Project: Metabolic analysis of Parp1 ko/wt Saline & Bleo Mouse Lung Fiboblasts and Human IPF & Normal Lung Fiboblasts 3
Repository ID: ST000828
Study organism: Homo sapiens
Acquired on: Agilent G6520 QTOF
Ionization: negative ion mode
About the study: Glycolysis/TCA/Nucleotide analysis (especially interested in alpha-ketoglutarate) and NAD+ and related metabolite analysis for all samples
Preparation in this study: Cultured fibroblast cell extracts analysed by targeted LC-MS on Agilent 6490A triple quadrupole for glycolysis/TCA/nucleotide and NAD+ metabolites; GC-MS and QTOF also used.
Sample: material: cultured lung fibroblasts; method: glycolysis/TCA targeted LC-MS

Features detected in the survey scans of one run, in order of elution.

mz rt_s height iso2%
145.060 806 1.1e3 -
131.081 806 8.0e2 -
115.073 807 7.8e2 -
180.925 807 5.6e2 -
693.974 807 5.6e2 -
967.999 808 1.2e3 -
261.059 811 9.4e2 -
124.005 811 6.0e2 -
134.896 812 1.2e3 -
176.044 812 1.1e3 -
131.083 813 7.8e2 -
785.976 814 1.2e3 -
1008.001 814 6.9e2 -
989.018 814 6.1e2 -
984.003 815 1.3e3 -
581.961 815 5.8e2 -
241.217 817 1.3e3 -
208.073 817 6.3e2 -
215.032 818 6.8e2 -
203.056 822 8.4e2 -
256.852 823 5.9e2 -
121.032 826 8.0e2 -
283.069 827 8.4e2 -
235.179 828 6.5e2 -
193.051 830 1.1e3 -
227.100 831 7.0e2 -
253.217 831 5.7e2 -
755.977 832 7.7e2 -
152.883 835 8.7e2 -
199.169 835 5.6e2 -
299.005 836 8.3e2 -
254.960 836 7.1e2 -
940.001 838 9.4e2 -
581.957 838 8.5e2 -
728.997 838 7.0e2 -
1063.018 838 6.8e2 -
174.987 838 5.8e2 -
208.070 838 5.7e2 -
1080.008 839 7.3e2 -
241.213 841 9.7e2 -
145.060 841 6.3e2 -
233.923 842 7.0e2 -
292.891 842 5.7e2 -
193.055 843 6.5e2 -
152.880 843 6.1e2 -
121.030 845 1.0e3 -
227.199 845 7.6e2 -
253.215 846 8.3e2 -
381.001 846 6.4e2 -
299.001 847 9.0e2 -
94.980 848 6.1e2 -
284.266 850 1.4e3 -
136.892 850 8.0e2 -
197.807 850 7.1e2 -
193.053 851 7.0e2 -
1008.000 851 6.0e2 -
209.932 853 6.5e2 -
261.057 854 1.5e3 -
305.021 854 7.5e2 -
195.810 855 5.6e2 -
174.990 857 7.0e2 -
118.968 857 6.7e2 -
234.920 857 6.7e2 -
194.906 857 6.6e2 -
248.042 858 7.9e2 -
199.169 858 5.9e2 -
978.974 859 6.6e2 -
150.884 859 6.5e2 -
192.957 859 6.1e2 -
233.922 860 6.8e2 -
285.097 861 8.4e2 -
116.072 861 6.4e2 -
223.021 862 8.3e2 -
167.019 863 1.5e3 -
235.179 863 8.4e2 -
299.004 863 8.3e2 -
136.889 863 6.3e2 -
983.998 864 1.4e3 -
882.019 865 5.8e2 -
211.168 865 5.7e2 -
284.265 866 9.7e2 -
274.051 866 7.1e2 -
191.987 867 1.0e3 -
171.100 867 9.5e2 -
114.019 867 7.3e2 -
115.003 869 1.2e3 -
191.984 869 8.2e2 -
213.970 869 5.8e2 -
287.050 870 1.6e3 -
234.925 870 5.7e2 -
285.100 871 1.1e3 -
227.200 871 9.2e2 -
134.040 872 5.7e2 -
339.027 872 5.6e2 -
323.047 873 7.1e2 -
269.245 873 6.0e2 -
211.171 873 5.8e2 -
345.024 874 9.2e2 -
256.160 874 6.7e2 -
1042.033 875 9.8e2 -
